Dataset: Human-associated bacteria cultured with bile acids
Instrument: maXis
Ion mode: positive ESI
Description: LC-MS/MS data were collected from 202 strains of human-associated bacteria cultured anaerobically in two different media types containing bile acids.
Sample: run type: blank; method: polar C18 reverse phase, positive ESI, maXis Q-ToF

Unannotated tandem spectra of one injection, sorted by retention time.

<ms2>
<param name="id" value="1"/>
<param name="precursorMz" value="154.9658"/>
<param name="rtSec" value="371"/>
<mz>90.9467 96.0834 98.0851 117.9600 124.9536 125.1047 130.9798 131.9667 135.9495 141.9554 142.9839 153.1395</mz>
<rel>6 9 9 8 10 18 9 11 10 5 7 100</rel>
</ms2>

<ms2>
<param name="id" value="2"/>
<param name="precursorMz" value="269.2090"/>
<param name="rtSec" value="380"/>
<mz>93.0677 98.9850 102.1276 132.9742 168.9782 175.9043 181.1622 182.9700 184.2029 186.2201 187.2241 204.1309 207.8945 215.9675 218.8683 220.9116 227.1302 231.9268 243.0916 254.0747 260.0913</mz>
<rel>31 44 79 39 40 37 40 30 35 100 95 39 50 39 47 39 43 38 42 30 33</rel>
</ms2>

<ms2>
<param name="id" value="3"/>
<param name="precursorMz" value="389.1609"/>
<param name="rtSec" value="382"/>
<mz>80.9466 107.0119 140.0138 164.9946 169.1025 171.0132 177.0742 184.8845 211.0233 212.0289 213.1256 222.1406 225.0430 229.0337 230.0816 247.0470 248.0487 267.0576 269.0387 282.8851 283.0246 283.2607 286.9290 287.0567 288.0581 289.0388 290.0528 305.0633 306.0649 307.0650 323.0185 323.0770 325.0549 328.0794 366.1486 371.2605</mz>
<rel>11 6 8 8 9 7 7 6 37 18 5 7 12 100 11 60 11 9 7 5 6 7 5 29 17 5 6 30 7 12 6 46 5 6 5 6</rel>
</ms2>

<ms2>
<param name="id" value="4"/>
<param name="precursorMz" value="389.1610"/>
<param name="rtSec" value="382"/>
<mz>91.0548 149.0201 151.0238 152.0091 166.0765 167.0869 211.0244 212.0244 213.0200 214.0239 227.8731 229.0365 230.0324 230.0723 247.0453 248.0450 249.0365 254.9722 266.9384 271.0771 284.7850 287.0586 288.0663 289.0569 289.7838 305.0663 306.0714 323.0781 324.0828 387.3163</mz>
<rel>37 5 6 6 5 10 44 9 5 5 4 49 10 4 100 16 6 6 4 6 4 52 9 19 6 19 10 24 7 7</rel>
</ms2>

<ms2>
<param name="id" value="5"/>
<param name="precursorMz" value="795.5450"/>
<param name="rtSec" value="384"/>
<mz>115.9669 119.9582 123.0428 123.1165 153.0885 184.0729 212.9631 239.1678 253.8744 265.1214 276.9682 277.9188 292.8087 372.8824 375.0288 396.0708 413.6859 431.1492 439.8553 456.8594 496.0994 496.8509 497.0027 505.6501 506.8499 561.2450 594.6511 615.3071 634.0923 656.6111 670.9542 694.9396 697.8632 702.0445 721.3723 795.5428</mz>
<rel>12 8 9 12 7 10 12 11 7 6 10 11 10 13 5 11 8 9 6 14 9 7 11 9 6 9 11 8 11 6 8 6 7 7 7 100</rel>
</ms2>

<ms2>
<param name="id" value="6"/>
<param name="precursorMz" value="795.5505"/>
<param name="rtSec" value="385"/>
<mz>133.9768 140.0619 151.9833 155.9874 191.9366 200.9499 231.0036 244.0804 317.2145 329.1402 389.7854 417.1830 417.2298 436.9911 477.2037 480.2456 489.1036 527.1747 544.8883 549.3700 557.7405 561.0134 563.7579 574.1473 586.9868 591.1685 605.1844 658.8085 667.4586 722.1836 753.0248 761.1921 779.0261 795.5466</mz>
<rel>6 9 9 9 7 7 8 8 11 7 6 6 11 6 4 5 7 6 11 8 6 10 8 6 8 6 8 5 9 6 10 6 6 100</rel>
</ms2>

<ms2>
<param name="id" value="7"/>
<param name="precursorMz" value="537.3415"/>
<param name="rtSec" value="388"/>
<mz>91.0497 100.0455 111.0373 128.9536 147.0000 156.0734 164.9285 164.9784 171.0632 184.0738 186.9150 197.9203 200.9531 202.0795 227.0688 242.9389 252.1149 260.1049 275.1672 276.8674 284.9435 321.1571 344.9426 348.9762 424.1888 466.2581 491.3674 492.1977 495.1714 499.2831 534.8277 537.3373</mz>
<rel>5 7 7 9 7 5 6 7 12 5 9 8 6 7 8 7 8 8 7 6 7 7 6 10 8 5 6 6 7 7 8 100</rel>
</ms2>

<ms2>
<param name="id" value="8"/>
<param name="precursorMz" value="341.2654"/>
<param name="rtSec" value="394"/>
<mz>77.0366 79.0552 80.9484 94.0729 105.0349 105.0666 106.9817 108.0934 112.0871 139.1157 158.9747 170.1887 180.9135 211.0627 221.8797 254.8510 283.0573 292.8421 304.3168 341.2694</mz>
<rel>6 9 8 9 7 8 8 10 10 8 6 9 5 9 8 11 5 7 8 100</rel>
</ms2>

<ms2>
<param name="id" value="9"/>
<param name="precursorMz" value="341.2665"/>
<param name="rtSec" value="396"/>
<mz>81.0681 86.0982 105.0386 109.1021 112.0845 112.1203 133.9243 139.1120 140.0164 164.1474 173.0664 184.0727 184.8882 185.1328 202.8916 281.1023 321.3382 322.2097 326.2209 341.2684</mz>
<rel>12 10 12 12 7 10 4 11 8 12 13 7 5 9 7 7 12 7 7 100</rel>
</ms2>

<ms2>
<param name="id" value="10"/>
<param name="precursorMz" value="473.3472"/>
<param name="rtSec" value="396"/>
<mz>80.9445 97.0643 123.0448 136.9886 185.8902 189.0414 208.9268 212.9367 214.9235 227.1983 240.0649 283.2580 290.8642 315.1872 345.2263 379.2943 411.1015 426.1655 427.1870 453.2072 470.2964 473.3438</mz>
<rel>5 6 9 6 5 5 6 4 5 11 5 5 4 3 4 5 4 5 5 5 4 100</rel>
</ms2>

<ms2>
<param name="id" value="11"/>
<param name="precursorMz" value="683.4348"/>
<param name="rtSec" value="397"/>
<mz>117.9593 184.8928 198.0407 209.9833 226.9511 234.0269 252.0966 260.8773 296.8468 297.1262 298.9145 315.2011 322.9363 339.0578 346.7911 355.2662 410.8349 441.2370 518.0139 606.5847 616.6223 623.9465 679.8795 681.4534 683.4302</mz>
<rel>6 12 8 5 4 6 6 7 8 5 5 5 4 6 7 6 4 5 6 7 7 8 4 4 100</rel>
</ms2>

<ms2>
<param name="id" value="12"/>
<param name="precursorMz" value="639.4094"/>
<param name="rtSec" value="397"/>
<mz>89.0589 123.1088 156.0819 159.0325 164.9315 199.0429 233.0139 242.0392 242.8529 252.8771 268.9754 270.8513 283.2426 297.0967 298.0343 299.0644 307.0975 327.0832 345.0144 352.8595 371.8440 374.8412 446.8986 451.2877 459.7318 465.9182 473.2606 492.8841 537.1893 546.0275 548.6549 567.5389 572.1212 573.2042 624.1407 639.4107</mz>
<rel>4 4 3 3 4 4 3 4 3 4 3 4 4 5 4 3 2 4 4 2 4 3 4 5 4 4 3 3 2 3 4 3 2 3 2 100</rel>
</ms2>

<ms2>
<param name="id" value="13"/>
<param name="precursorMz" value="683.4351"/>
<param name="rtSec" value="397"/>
<mz>158.9636 169.0862 235.8933 239.0102 269.1923 279.0184 339.1196 358.9617 365.1770 403.2457 403.2843 419.8005 481.4822 489.6571 499.9517 543.2062 578.5350 611.3375 622.0555 622.2241 664.2660 664.4435 683.4339</mz>
<rel>8 7 9 9 5 7 8 7 6 5 6 9 5 10 6 8 6 8 5 5 4 6 100</rel>
</ms2>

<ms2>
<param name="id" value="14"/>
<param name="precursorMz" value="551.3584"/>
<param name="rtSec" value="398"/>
<mz>97.1001 123.0790 132.9843 134.0347 139.0135 151.0809 172.0406 179.9404 183.0482 193.1425 194.0617 195.0632 195.0949 234.9857 255.1562 268.9402 284.2603 299.2689 317.2041 328.9992 331.1700 337.2137 346.2391 355.2093 376.8825 377.2471 384.7754 447.2211 465.2285 465.2859 471.9463 486.0830 498.2478 548.3884 549.2365 551.3551</mz>
<rel>3 4 4 4 4 3 5 4 5 3 4 4 5 3 4 3 4 3 3 3 3 5 3 7 4 3 3 4 5 5 4 3 4 3 4 100</rel>
</ms2>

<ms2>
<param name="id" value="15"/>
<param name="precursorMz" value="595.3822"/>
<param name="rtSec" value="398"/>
<mz>80.9476 107.0875 121.0991 214.1177 217.0824 227.1296 232.9473 246.8849 258.1133 263.1214 285.9211 287.1424 311.1356 314.2453 316.1933 317.2128 331.2340 346.7933 354.3125 360.0196 409.1075 437.1599 478.1967 498.9990 511.7852 527.8306 592.3879 595.3829</mz>
<rel>19 8 6 6 4 5 5 7 6 6 8 7 6 5 5 5 7 6 6 6 5 6 5 3 6 4 7 100</rel>
</ms2>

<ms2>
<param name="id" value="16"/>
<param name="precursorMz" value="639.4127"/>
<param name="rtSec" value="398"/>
<mz>147.1198 184.8869 193.0636 199.0952 214.9994 228.9969 236.9143 254.9594 286.8177 287.1515 309.2775 328.9720 330.8097 341.2698 346.7820 346.9879 423.0305 433.0056 465.0851 477.1703 507.1435 515.9503 523.1329 528.9113 540.3370 553.9847 569.0383 576.2213 618.2283 636.4961 637.0670 637.1044 637.3044 637.4013 637.5608 639.4048</mz>
<rel>11 8 15 8 11 8 14 11 14 12 7 7 9 6 7 9 10 7 9 11 6 9 9 7 9 7 11 11 7 11 10 11 9 8 8 100</rel>
</ms2>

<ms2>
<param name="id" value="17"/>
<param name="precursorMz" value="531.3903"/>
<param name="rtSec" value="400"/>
<mz>80.9988 83.0467 104.9928 115.9622 116.9863 152.9069 175.0409 184.8878 220.0603 222.9841 225.0858 227.1337 237.0110 237.1002 245.0980 259.1724 264.2262 270.8925 280.1884 281.9567 282.2424 312.2871 313.2406 317.9783 347.1804 377.9579 379.0455 387.8385 390.0278 392.0881 398.0111 409.1104 473.2845 514.4851 529.3734 531.3881</mz>
<rel>8 13 9 7 11 8 8 7 8 11 6 10 6 7 6 9 8 9 8 10 8 7 7 8 7 8 9 6 8 10 7 8 11 9 13 100</rel>
</ms2>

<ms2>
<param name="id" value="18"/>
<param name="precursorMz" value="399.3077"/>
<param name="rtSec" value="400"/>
<mz>115.9663 117.0398 123.1103 128.0668 128.0874 149.0628 153.0877 155.9549 173.0203 176.9863 179.9721 184.0758 188.9922 196.1225 198.1845 207.0074 209.0853 214.0392 215.0572 217.1712 266.9120 267.1234 269.1316 269.1609 281.1515 295.0717 303.7983 313.9068 329.1706 339.1854 343.2100 379.3183 397.2206 397.2952 399.3082</mz>
<rel>6 6 5 10 5 5 4 7 5 7 5 7 4 6 4 5 5 6 6 6 8 7 5 6 12 9 7 6 4 7 3 4 6 6 100</rel>
</ms2>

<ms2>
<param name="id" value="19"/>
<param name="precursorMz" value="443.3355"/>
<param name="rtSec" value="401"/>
<mz>95.0854 173.0275 188.0356 195.1113 197.0780 200.0340 247.1296 260.8908 287.0917 334.1584 363.9487 413.1387 441.2713 441.3157 443.3371</mz>
<rel>3 2 4 2 2 3 3 2 2 3 2 2 3 12 100</rel>
</ms2>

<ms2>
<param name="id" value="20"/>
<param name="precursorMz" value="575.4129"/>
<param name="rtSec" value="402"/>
<mz>80.9436 107.0841 107.9640 109.1022 132.9911 153.0534 167.0545 181.0813 186.0790 191.0428 225.0446 239.0702 272.8451 289.8646 291.2300 292.8767 304.2554 321.2364 323.0943 332.9422 366.7688 427.3906 433.2935 450.2716 464.7450 517.3918 568.2598 573.4072 575.4123</mz>
<rel>1 2 2 2 2 3 2 2 2 2 2 3 1 2 2 2 1 2 3 1 2 2 1 2 2 2 2 3 100</rel>
</ms2>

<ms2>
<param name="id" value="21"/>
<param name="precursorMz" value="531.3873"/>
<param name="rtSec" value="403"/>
<mz>89.0610 130.1594 131.0537 139.0079 142.8739 157.0127 157.0706 189.1110 208.9148 222.1570 223.9434 232.9877 264.8478 278.7967 284.8124 294.9678 333.1399 343.2226 344.1436 352.1450 363.9762 407.0878 430.4619 462.1751 467.2565 477.8234 503.3255 521.4748 525.2278 528.1226 529.0379 529.3438 529.3856 531.3871</mz>
<rel>1 1 1 2 1 1 1 1 1 1 1 1 1 1 1 1 1 1 1 1 1 1 1 1 1 2 1 1 1 2 1 1 2 100</rel>
</ms2>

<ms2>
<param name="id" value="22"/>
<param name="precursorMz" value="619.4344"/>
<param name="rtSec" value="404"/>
<mz>157.0893 163.0744 166.9519 184.0752 226.9787 288.9345 289.9425 290.0224 291.9353 309.9514 331.0045 331.9565 333.9539 351.9613 352.9557 353.9619 391.9740 393.9668 395.9753 413.9749 415.9787 430.0023 455.9847 475.1371 475.9929 476.9954 477.9904 478.9928 481.2748 488.3389 495.9967 540.0052 541.0114 558.0146 560.4974 619.4374</mz>
<rel>5 5 5 5 5 7 6 5 5 7 5 6 4 8 5 6 5 27 5 9 9 4 21 4 20 6 19 7 5 4 9 92 7 32 4 100</rel>
</ms2>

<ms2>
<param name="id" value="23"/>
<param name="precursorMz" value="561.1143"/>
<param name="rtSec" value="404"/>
<mz>80.9505 90.9749 100.9494 124.0503 177.0852 185.8943 188.0610 199.1841 214.0134 218.9147 223.0543 236.0561 267.0133 271.1285 295.1584 319.2652 323.1482 356.1177 371.1255 379.2200 394.9333 401.1446 413.1148 425.2227 444.1718 447.3588 456.2304 475.0994 475.2388 501.3571 518.1797 559.2314 559.3999 559.5121 561.1089</mz>
<rel>14 9 9 6 4 7 11 7 6 8 7 5 8 10 8 9 7 9 6 5 7 8 8 9 5 5 6 7 10 4 5 6 11 8 100</rel>
</ms2>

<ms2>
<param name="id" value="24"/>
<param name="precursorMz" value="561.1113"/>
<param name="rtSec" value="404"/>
<mz>90.9728 94.0780 155.0829 158.9618 162.0994 181.0925 184.8857 189.1208 237.1120 250.1808 310.2683 322.2510 343.1961 344.9615 349.0240 357.8945 360.2184 373.2142 379.8390 392.0624 460.1785 514.9718 536.7485 559.4794 559.5203 561.1137</mz>
<rel>13 10 14 19 13 20 19 10 16 9 11 10 13 17 11 12 12 22 13 14 27 14 15 10 11 100</rel>
</ms2>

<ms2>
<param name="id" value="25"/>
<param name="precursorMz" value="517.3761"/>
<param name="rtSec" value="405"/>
<mz>118.9722 166.0677 179.8857 183.9108 189.1650 204.0593 207.0280 210.0952 217.1106 225.0336 242.8472 257.2686 275.9724 280.0247 285.2684 294.8926 297.2881 299.0613 308.0009 335.1692 343.1779 346.7792 348.1032 361.2762 362.1463 373.0851 390.0104 422.2997 427.2072 457.2842 459.3258 514.4407 515.3355 515.3730 515.4174 517.3710</mz>
<rel>5 12 5 6 8 9 7 5 11 7 6 23 5 8 12 7 6 9 8 8 6 8 7 8 8 9 7 8 8 7 7 6 8 17 8 100</rel>
</ms2>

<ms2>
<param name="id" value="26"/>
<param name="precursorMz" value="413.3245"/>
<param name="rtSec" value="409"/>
<mz>82.9421 111.0806 140.0640 172.9095 184.8945 189.0897 214.0916 233.9009 251.1789 256.2568 271.0587 284.8199 287.0900 287.7542 316.1582 337.1917 353.1889 387.1165 397.2973 413.3249</mz>
<rel>3 7 7 3 9 5 6 3 5 6 5 6 4 5 4 8 5 4 5 100</rel>
</ms2>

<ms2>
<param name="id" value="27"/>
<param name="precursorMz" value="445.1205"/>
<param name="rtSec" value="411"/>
<mz>90.9748 91.0572 107.0853 149.0428 155.1109 167.0575 173.1330 207.0300 207.0984 225.0402 226.0549 227.0209 238.9029 252.0219 252.2579 265.0176 269.1065 281.9037 302.1061 385.2769 443.3329</mz>
<rel>6 9 5 11 5 13 5 7 5 16 6 6 4 6 4 6 5 6 4 6 100</rel>
</ms2>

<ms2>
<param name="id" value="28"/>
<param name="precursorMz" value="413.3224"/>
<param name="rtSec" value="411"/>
<mz>97.0634 119.0840 123.0831 133.0692 145.9870 180.1767 182.0405 184.2047 184.8873 191.0705 197.0639 209.0726 236.8648 246.0245 253.1447 275.1173 284.8459 287.1255 302.9325 343.1562 343.2188 344.2186 357.1497 369.3914 381.0884 413.3275</mz>
<rel>6 9 5 5 6 12 5 5 5 4 5 6 5 7 5 3 3 5 5 3 5 3 5 5 8 100</rel>
</ms2>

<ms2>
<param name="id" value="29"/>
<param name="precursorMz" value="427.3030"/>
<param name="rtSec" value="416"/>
<mz>90.9758 125.0965 139.1147 153.0881 158.9633 173.0950 184.8889 185.1469 188.9402 189.0162 220.1042 226.8774 242.8510 257.2439 262.8348 273.7116 279.1638 286.1888 292.1466 297.1052 301.1463 308.1514 310.3171 312.2853 316.1252 319.2994 320.8227 355.2263 357.2229 385.1607 386.2697 425.2151 425.2717 425.3231 425.3556 427.3044</mz>
<rel>9 6 3 7 9 5 9 3 6 3 4 5 4 3 4 3 4 4 4 4 5 3 5 5 5 4 6 5 4 3 3 3 5 5 5 100</rel>
</ms2>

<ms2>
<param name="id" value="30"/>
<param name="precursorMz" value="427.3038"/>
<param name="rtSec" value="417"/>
<mz>90.9767 121.0286 135.0270 137.1285 149.0242 167.1032 168.1036 175.9869 185.0176 189.0142 191.1795 193.0800 214.0752 226.9182 226.9538 233.0200 251.1928 259.2852 270.2186 287.1356 301.1376 302.1403 308.8036 313.1466 315.1298 329.1625 357.1498 364.8143 408.3529 424.4084 425.3174 427.3029</mz>
<rel>25 10 6 5 4 6 5 5 5 7 5 3 5 7 7 6 4 6 5 7 23 6 4 8 16 5 6 4 5 4 4 100</rel>
</ms2>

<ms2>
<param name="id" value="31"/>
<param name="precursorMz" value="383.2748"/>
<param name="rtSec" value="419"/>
<mz>85.0629 86.9534 115.9626 126.0877 131.0042 140.0007 170.1113 174.9884 177.1621 208.1391 220.9963 247.1005 259.0898 291.2357 298.2760 307.1176 309.1230 323.1541 338.3399 340.3557 356.1821 381.2232 381.3000 383.2765</mz>
<rel>5 9 6 8 6 7 10 6 7 8 4 5 4 10 10 5 8 9 7 5 7 6 6 100</rel>
</ms2>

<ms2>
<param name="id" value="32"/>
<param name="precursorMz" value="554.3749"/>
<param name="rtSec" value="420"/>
<mz>108.0536 115.9640 158.9619 161.0879 179.0684 181.1050 216.1026 233.0933 234.8984 239.0923 274.0785 277.1372 280.8643 283.2683 284.2653 284.9224 285.0070 311.2934 360.3153 367.1555 377.1472 397.7887 443.4259 467.3041 481.2567 491.2629 515.3674 536.0043 536.4323 550.6255 551.2849 551.3188 551.3678 551.6362 552.2988 554.3671</mz>
<rel>6 6 12 8 6 9 9 6 8 8 6 7 7 20 7 11 6 31 7 7 6 7 8 10 9 8 7 7 7 8 7 7 12 24 7 100</rel>
</ms2>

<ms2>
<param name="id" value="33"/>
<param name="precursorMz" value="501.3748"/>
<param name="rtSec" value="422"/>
<mz>90.9780 91.9805 128.9519 140.0731 158.9639 167.9889 169.0357 178.9986 184.8876 219.2074 226.9515 240.2049 240.2337 252.8778 266.1731 271.1202 273.9420 284.8150 284.9018 296.1666 311.1894 334.0744 335.8577 360.9819 405.1114 421.9816 431.0702 437.2050 439.2831 453.2040 459.2316 479.8361 499.2542 499.3182 499.3524 501.3750</mz>
<rel>14 3 4 3 14 4 3 2 7 2 5 2 6 3 2 3 3 3 3 3 2 2 3 3 3 2 4 3 2 2 3 3 3 3 6 100</rel>
</ms2>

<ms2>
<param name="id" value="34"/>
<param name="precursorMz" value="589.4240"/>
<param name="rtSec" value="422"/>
<mz>90.9752 146.9743 160.0123 184.8851 190.9217 200.9538 216.1011 226.9482 239.0908 260.0986 262.8417 271.7829 303.8900 310.3053 315.1916 317.8527 335.1500 346.7856 352.8827 386.2668 387.2314 399.7352 410.9061 411.0948 419.2738 419.3073 451.3659 473.3254 480.9858 487.3535 499.1283 506.3586 549.1300 586.3701 587.3892 589.4249</mz>
<rel>15 5 5 10 6 5 6 5 7 7 4 6 10 5 6 4 5 5 5 5 6 8 8 5 5 6 8 5 4 7 5 6 5 4 7 100</rel>
</ms2>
